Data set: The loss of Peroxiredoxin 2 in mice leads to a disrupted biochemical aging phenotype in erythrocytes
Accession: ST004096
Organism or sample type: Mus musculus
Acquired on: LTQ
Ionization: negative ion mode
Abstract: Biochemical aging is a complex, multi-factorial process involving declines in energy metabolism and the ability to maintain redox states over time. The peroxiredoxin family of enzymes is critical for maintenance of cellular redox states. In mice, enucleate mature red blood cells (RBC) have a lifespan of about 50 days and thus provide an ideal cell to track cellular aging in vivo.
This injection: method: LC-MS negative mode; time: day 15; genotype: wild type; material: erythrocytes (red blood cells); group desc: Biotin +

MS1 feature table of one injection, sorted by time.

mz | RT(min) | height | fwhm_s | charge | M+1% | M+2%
299.3 | 2.15 | 1.1e3 | 6 | - | - | -
240.1 | 2.15 | 9.4e2 | 4 | - | - | -
624.4 | 2.15 | 1.0e4 | 2 | - | - | -
439.2 | 2.15 | 5.2e3 | 2 | - | - | -
478.3 | 2.15 | 4.6e3 | 2 | - | - | -
291.9 | 2.15 | 3.1e3 | 5 | - | - | -
440.3 | 2.15 | 2.6e3 | 2 | 1 | 23 | 19
647.6 | 2.15 | 2.5e3 | 4 | 1 | 47 | -
244.2 | 2.15 | 2.4e3 | 3 | - | - | -
140.2 | 2.15 | 2.2e3 | 2 | - | - | -
270.7 | 2.15 | 2.1e3 | 2 | - | - | -
364.2 | 2.15 | 2.0e3 | 5 | - | - | -
462.4 | 2.15 | 1.8e3 | 2 | 1 | 36 | -
284.3 | 2.15 | 1.7e3 | 13 | - | - | -
225.0 | 2.15 | 1.6e3 | 3 | - | - | -
333.6 | 2.15 | 1.4e3 | 6 | - | - | -
290.9 | 2.15 | 1.2e3 | 5 | - | - | -
306.2 | 2.15 | 1.2e3 | 4 | - | - | -
248.2 | 2.15 | 1.1e3 | 1 | - | - | -
514.9 | 2.15 | 9.9e2 | 3 | - | - | -
479.0 | 2.15 | 9.9e2 | 2 | - | - | -
663.4 | 2.15 | 9.7e2 | 5 | - | - | -
253.2 | 2.16 | 9.1e3 | 4 | - | - | -
647.9 | 2.16 | 2.5e3 | 3 | 1 | 48 | -
268.3 | 2.16 | 2.2e3 | 3 | - | - | -
476.9 | 2.16 | 1.9e3 | 1 | - | - | -
940.5 | 2.16 | 1.7e3 | 1 | - | - | -
221.3 | 2.16 | 1.4e3 | 6 | - | - | -
453.8 | 2.16 | 1.4e3 | 3 | - | - | -
240.5 | 2.16 | 1.3e3 | 4 | - | - | -
414.8 | 2.17 | 2.4e3 | 3 | - | - | -
427.1 | 2.17 | 2.3e3 | 1 | 1 | 20 | -
339.2 | 2.17 | 1.6e3 | 2 | 1 | 38 | -
216.6 | 2.17 | 1.0e3 | 5 | - | - | -
292.9 | 2.18 | 1.1e3 | 2 | - | - | -
313.9 | 2.19 | 1.3e3 | 2 | - | - | -
328.9 | 2.19 | 1.0e3 | 4 | - | - | -
327.6 | 2.20 | 9.7e2 | 2 | - | - | -
329.7 | 2.21 | 9.6e2 | 2 | - | - | -
216.2 | 2.21 | 9.6e2 | 8 | - | - | -
